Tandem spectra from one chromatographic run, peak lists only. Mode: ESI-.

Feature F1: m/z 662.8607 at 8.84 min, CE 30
**++++ (>60%)** 111.9479 / 135.0082 / 162.0768 / 295.2581 / 342.9187 / 405.3286

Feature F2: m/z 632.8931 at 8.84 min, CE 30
**++ (5-25%)** 126.8331
**+++ (25-60%)** 75.9896 / 100.9325 / 115.9198 / 158.9746 / 177.8662 / 214.2214 / 337.0929 / 407.1837 / 479.7175 / 504.9289 / 523.1074 / 534.5558
**++++ (>60%)** 214.2039

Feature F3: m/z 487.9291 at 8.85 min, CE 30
**+++ (25-60%)** 50.6345 / 56.4835 / 68.6570 / 73.5035 / 77.5879 / 78.6582 / 127.3683 / 250.6073 / 302.6098
**++++ (>60%)** 61.9872 / 302.5891

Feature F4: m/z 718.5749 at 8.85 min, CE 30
**++ (5-25%)** 115.9199 / 128.1097 / 354.3551 / 467.1870
**++++ (>60%)** 61.9873

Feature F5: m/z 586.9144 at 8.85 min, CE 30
**+++ (25-60%)** 55.5910 / 77.7654 / 78.7694 / 82.6339 / 83.2803 / 121.4992 / 150.6084 / 176.3078 / 178.5228 / 210.2964 / 302.5903 / 302.6070 / 481.7789 / 566.3184
**++++ (>60%)** 214.5426

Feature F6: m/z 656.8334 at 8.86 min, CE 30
**+++ (25-60%)** 64.0481 / 100.9321 / 112.9846 / 171.1215 / 224.8728 / 238.7843 / 294.1092 / 415.2310 / 471.1983 / 512.1244 / 523.7410
**++++ (>60%)** 115.9195 / 158.9747 / 603.9752

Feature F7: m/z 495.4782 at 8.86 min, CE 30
**+++ (25-60%)** 55.0075 / 83.0728 / 100.8945 / 103.9177 / 104.9585 / 128.9729 / 143.8757 / 146.0391 / 159.9955 / 212.9949 / 234.8950
**++++ (>60%)** 59.0128 / 495.4787

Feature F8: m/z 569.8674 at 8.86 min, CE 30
**++ (5-25%)** 61.9701 / 109.9250 / 154.0259 / 166.0475 / 383.9363
**+++ (25-60%)** 61.9873
**++++ (>60%)** 211.1601

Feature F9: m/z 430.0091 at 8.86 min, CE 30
**++ (5-25%)** 58.0779 / 63.9653 / 81.0504 / 162.1091 / 173.0182 / 291.9119 / 318.6624 / 355.2841
**++++ (>60%)** 128.0092

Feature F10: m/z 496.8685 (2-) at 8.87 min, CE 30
**++ (5-25%)** 74.1187 / 80.6795 / 84.6420 / 84.6808 / 86.8541 / 91.7495 / 94.3628 / 101.3630 / 104.3436 / 195.9074 / 216.1556 / 413.6923 / 888.5797 / 943.9651
**+++ (25-60%)** 131.5504 / 162.0993 / 289.2519 / 302.6000 / 639.2937
**++++ (>60%)** 214.5352

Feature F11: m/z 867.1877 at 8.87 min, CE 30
**++++ (>60%)** 69.9434 / 116.0510 / 162.1049 / 181.1808 / 215.9473 / 249.7497 / 271.8868 / 317.3585 / 593.4578 / 621.5822 / 663.0580 / 827.6519

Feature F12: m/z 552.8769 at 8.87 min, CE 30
**++++ (>60%)** 79.0600 / 146.0563 / 162.1022 / 186.8176 / 376.2310 / 505.6611 / 527.4634

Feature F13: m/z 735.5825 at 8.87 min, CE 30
**++++ (>60%)** 52.9758 / 109.1343 / 112.9993 / 222.1365 / 477.1483 / 483.8856

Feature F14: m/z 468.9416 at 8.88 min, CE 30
**+++ (25-60%)** 51.6778 / 57.2888 / 59.0127 / 68.4154 / 72.6800 / 153.0373 / 197.3751 / 420.5608
**++++ (>60%)** 214.6774 / 214.6892

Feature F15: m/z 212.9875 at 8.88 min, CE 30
**+ (<5%)** 68.9946 / 169.1230
**++ (5-25%)** 112.9846 / 118.9231 / 166.9930
**+++ (25-60%)** 168.9888
**++++ (>60%)** 128.0092

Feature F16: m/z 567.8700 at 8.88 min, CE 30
**++ (5-25%)** 60.0257 / 99.0683 / 107.0901 / 132.8991 / 162.1031 / 211.1590 / 211.2003
**+++ (25-60%)** 61.9872
**++++ (>60%)** 211.1725 / 211.1841

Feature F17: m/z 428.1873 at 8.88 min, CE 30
**++++ (>60%)** 93.9392 / 99.9248 / 170.0606 / 184.1169 / 263.0494 / 268.7888 / 274.9201 / 302.0309

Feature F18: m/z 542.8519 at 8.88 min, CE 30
**++++ (>60%)** 87.0463 / 95.0024 / 176.1608 / 291.0593 / 355.6653 / 434.8219 / 480.0279

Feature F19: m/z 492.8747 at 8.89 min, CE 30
**++++ (>60%)** 59.9205 / 107.9062 / 109.9515 / 113.1302 / 174.0118 / 254.9160 / 265.8635 / 280.8355 / 310.0164 / 335.3929

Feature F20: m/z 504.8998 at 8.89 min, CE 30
**++++ (>60%)** 144.1552 / 159.0514 / 205.9444 / 232.7398 / 412.4951

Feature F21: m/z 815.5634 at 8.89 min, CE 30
**++ (5-25%)** 61.9291 / 78.0719 / 100.9325 / 107.8772 / 118.0796 / 119.9937 / 139.0565 / 210.9445 / 218.9373 / 739.1651
**+++ (25-60%)** 115.9199 / 158.9746
**++++ (>60%)** 210.9548

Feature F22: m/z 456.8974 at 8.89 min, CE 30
**++ (5-25%)** 50.2887 / 51.8749 / 60.7827 / 64.8740 / 75.1242 / 88.5092 / 99.2724 / 124.6163 / 150.1334 / 302.5906
**++++ (>60%)** 214.5373

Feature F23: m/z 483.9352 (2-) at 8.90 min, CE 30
**++ (5-25%)** 69.1944 / 71.8389 / 80.2209 / 87.1884 / 94.3269 / 102.0734 / 109.8497 / 114.3167 / 119.9118 / 120.1407 / 296.8028 / 328.1682 / 957.7902
**+++ (25-60%)** 162.1105 / 302.5937
**++++ (>60%)** 214.5362

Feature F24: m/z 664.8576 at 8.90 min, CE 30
**++ (5-25%)** 67.9949 / 86.9570 / 210.8917 / 213.8357 / 215.0020 / 352.0738
**+++ (25-60%)** 61.9722 / 96.9180 / 158.9749 / 161.9387 / 204.0691 / 342.1123 / 467.4845 / 564.1392 / 616.1301
**++++ (>60%)** 100.9327 / 115.9197

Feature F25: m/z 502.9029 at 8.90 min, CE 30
**++ (5-25%)** 120.8727 / 249.7221
**+++ (25-60%)** 212.1027
**++++ (>60%)** 212.1148

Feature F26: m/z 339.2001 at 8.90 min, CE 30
**+ (<5%)** 50.0753 / 64.0310 / 80.0632 / 99.9018 / 162.0099 / 166.9977 / 205.2057 / 249.1250 / 278.8250
**++++ (>60%)** 339.1997

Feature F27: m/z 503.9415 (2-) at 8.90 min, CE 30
**++ (5-25%)** 73.5909 / 78.0349 / 87.9998 / 93.1932 / 117.2556 / 117.9402 / 145.0175 / 159.5870 / 176.7142 / 180.7896 / 269.3837 / 293.6168 / 404.9439 / 689.1282 / 709.9142 / 857.8918
**+++ (25-60%)** 162.1178 / 302.5982
**++++ (>60%)** 214.5410

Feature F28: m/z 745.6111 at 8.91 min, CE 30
**++ (5-25%)** 100.1238 / 219.7588 / 222.7817 / 254.8808 / 447.9808 / 486.8124
**++++ (>60%)** 210.8767

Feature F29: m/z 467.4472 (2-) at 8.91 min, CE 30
**++ (5-25%)** 76.0983 / 94.3270 / 140.4522 / 140.8692 / 149.4760 / 214.5293 / 214.5409 / 236.3509 / 253.6439 / 264.1898 / 302.5877 / 313.7166 / 319.2220 / 437.4362 / 463.0472 / 521.3213 / 527.4736 / 534.7595 / 548.7050 / 771.8703
**+++ (25-60%)** 423.4211
**++++ (>60%)** 467.4469

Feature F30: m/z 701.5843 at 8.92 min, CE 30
**++++ (>60%)** 126.0894 / 151.9755 / 162.0988 / 304.8303 / 328.7082

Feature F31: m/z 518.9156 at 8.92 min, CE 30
**++ (5-25%)** 57.9464 / 61.0453 / 87.0729 / 122.0860 / 145.8293 / 145.9721 / 210.2096 / 381.1139
**++++ (>60%)** 210.1881 / 210.2010

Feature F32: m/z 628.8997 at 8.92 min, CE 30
**+++ (25-60%)** 56.0252 / 92.9162 / 100.9326 / 143.9678 / 149.0914 / 200.1917 / 203.9556 / 286.8736 / 355.7377 / 396.2581 / 517.5400
**++++ (>60%)** 95.0074 / 115.9197 / 158.9748 / 473.2520 / 622.0016

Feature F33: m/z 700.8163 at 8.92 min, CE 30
**+++ (25-60%)** 55.9916 / 78.9442 / 158.9746 / 309.1503 / 309.7141 / 367.3759 / 381.1067
**++++ (>60%)** 100.9326 / 115.9197

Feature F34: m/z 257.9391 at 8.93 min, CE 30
**+ (<5%)** 69.0330 / 194.2352
**++ (5-25%)** 128.0089
**++++ (>60%)** 257.9390

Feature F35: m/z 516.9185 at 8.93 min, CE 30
**++++ (>60%)** 280.7050 / 326.0120 / 328.3815 / 436.4660 / 486.2590

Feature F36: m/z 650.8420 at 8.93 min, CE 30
**++ (5-25%)** 405.4254 / 609.5499
**+++ (25-60%)** 575.6993
**++++ (>60%)** 100.9327 / 115.9197 / 158.9748

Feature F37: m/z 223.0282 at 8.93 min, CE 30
**+ (<5%)** 56.0775 / 63.0032 / 66.0466 / 162.8931 / 190.8876
**++++ (>60%)** 223.0280

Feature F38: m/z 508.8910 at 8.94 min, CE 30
**++++ (>60%)** 108.0905 / 118.8712 / 187.7994 / 203.7619 / 246.1675 / 248.3145 / 501.2818

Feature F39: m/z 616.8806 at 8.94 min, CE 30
**++ (5-25%)** 72.9174 / 95.8566 / 158.9748 / 162.1148 / 210.2217 / 214.2747 / 298.2294 / 359.7245 / 404.3900 / 531.3055
**+++ (25-60%)** 100.9326 / 115.9197
**++++ (>60%)** 210.2341

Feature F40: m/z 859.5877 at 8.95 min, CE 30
**++ (5-25%)** 64.0023 / 391.9695 / 469.9152 / 490.4422
**++++ (>60%)** 100.9325 / 115.9198 / 158.9745

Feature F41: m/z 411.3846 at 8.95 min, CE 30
**++ (5-25%)** 63.0479 / 96.0277 / 108.9955 / 154.8268 / 188.8981 / 193.9806 / 272.9969 / 313.3157 / 346.8283 / 353.7856 / 356.0439 / 407.9344
**+++ (25-60%)** 59.0127 / 381.3735
**++++ (>60%)** 411.3840

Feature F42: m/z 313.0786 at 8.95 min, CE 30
**++ (5-25%)** 50.9467 / 52.0519 / 85.9547 / 264.9442
**++++ (>60%)** 91.0210

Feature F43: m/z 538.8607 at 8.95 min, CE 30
**++++ (>60%)** 64.0858 / 126.1288 / 134.1106 / 238.2980 / 280.0741 / 319.6609 / 420.3752

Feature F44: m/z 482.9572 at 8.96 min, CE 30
**++ (5-25%)** 60.9115 / 120.1597 / 162.1229 / 177.9889 / 392.2026
**++++ (>60%)** 213.0623

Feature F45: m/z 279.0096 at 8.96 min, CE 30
**+ (<5%)** 90.8670 / 167.9006
**++ (5-25%)** 232.9246
**++++ (>60%)** 128.0092

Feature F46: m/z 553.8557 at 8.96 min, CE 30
**+++ (25-60%)** 87.0857 / 247.1320
**++++ (>60%)** 61.9872 / 201.9070 / 415.2953

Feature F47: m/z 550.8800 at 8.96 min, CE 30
**++++ (>60%)** 61.9809 / 76.9934 / 77.0113 / 185.9587 / 207.9188 / 312.7868 / 402.0270 / 432.2269 / 463.9238 / 528.9344 / 529.4086

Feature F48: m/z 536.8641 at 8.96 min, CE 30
**++++ (>60%)** 53.9053 / 61.9872 / 103.0794 / 294.2391 / 326.2036

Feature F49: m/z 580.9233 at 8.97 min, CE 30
**++++ (>60%)** 61.9793 / 100.9324 / 115.9197 / 126.0932 / 149.1091 / 152.0483 / 162.1109 / 247.0524 / 326.0746

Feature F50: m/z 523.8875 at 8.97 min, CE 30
**+++ (25-60%)** 82.0226 / 93.9411 / 128.1646 / 244.9874 / 250.1224 / 261.3016 / 312.9982 / 415.8589 / 425.8076 / 511.1005
**++++ (>60%)** 61.9872

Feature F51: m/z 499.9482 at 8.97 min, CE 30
**+++ (25-60%)** 55.0163 / 105.9563 / 109.0297 / 185.1104 / 197.1549 / 216.9283 / 359.1942 / 369.3748 / 370.8627 / 401.1039 / 427.0243
**++++ (>60%)** 61.9873

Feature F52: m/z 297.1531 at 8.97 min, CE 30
**+ (<5%)** 61.9771 / 111.8620 / 155.8562 / 162.1125 / 232.9245 / 271.7857
**++++ (>60%)** 297.1530

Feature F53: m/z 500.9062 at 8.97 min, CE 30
**++++ (>60%)** 129.0264 / 312.3673 / 466.5105 / 481.7726

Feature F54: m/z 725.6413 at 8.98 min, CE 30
**++ (5-25%)** 60.2986 / 61.3021 / 62.9764 / 64.5385 / 64.6226 / 76.6215 / 99.8376 / 136.5227 / 140.2125 / 302.6038 / 317.3140
**++++ (>60%)** 214.5386

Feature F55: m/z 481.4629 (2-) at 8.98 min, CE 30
**++ (5-25%)** 71.3386 / 86.7275 / 88.2303 / 90.2683 / 91.5086 / 104.4863 / 161.9992 / 260.4438 / 262.8635 / 451.4533 / 524.1304 / 700.4204 / 948.7756
**+++ (25-60%)** 302.6043
**++++ (>60%)** 481.4623

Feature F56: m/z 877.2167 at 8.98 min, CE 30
**+++ (25-60%)** 62.9204 / 91.0210 / 158.1772 / 162.0741 / 162.1171 / 165.0396 / 370.1037 / 384.8370 / 400.2633 / 505.5871 / 815.2000
**++++ (>60%)** 223.0278

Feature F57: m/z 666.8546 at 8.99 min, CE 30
**++ (5-25%)** 74.0337 / 349.0673 / 364.3106 / 379.8050 / 476.9077 / 657.5409
**+++ (25-60%)** 100.9326 / 158.9748
**++++ (>60%)** 115.9199

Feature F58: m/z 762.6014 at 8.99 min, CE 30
**+ (<5%)** 381.1630 / 570.6479
**++ (5-25%)** 176.9676 / 401.3815 / 460.0379 / 594.0255 / 628.5627
**++++ (>60%)** 61.9873

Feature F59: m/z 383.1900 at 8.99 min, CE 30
**++ (5-25%)** 59.0127 / 68.9791 / 96.0336 / 115.9198 / 274.2727 / 381.0988
**+++ (25-60%)** 99.9249
**++++ (>60%)** 116.9276 / 383.1902

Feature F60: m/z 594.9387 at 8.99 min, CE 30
**++++ (>60%)** 81.8771 / 129.1327 / 162.1172 / 381.7094

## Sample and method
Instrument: Thermo Q Exactive HF-X Orbitrap
Preparation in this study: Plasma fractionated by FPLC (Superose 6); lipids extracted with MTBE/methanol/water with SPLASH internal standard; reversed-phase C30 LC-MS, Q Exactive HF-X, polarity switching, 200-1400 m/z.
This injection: method: reversed phase C30, polarity switching; run type: pooled QC; material: Blood (plasma); sample source: Plasma VLDL Fraction; sec fraction: QC Pool
Project: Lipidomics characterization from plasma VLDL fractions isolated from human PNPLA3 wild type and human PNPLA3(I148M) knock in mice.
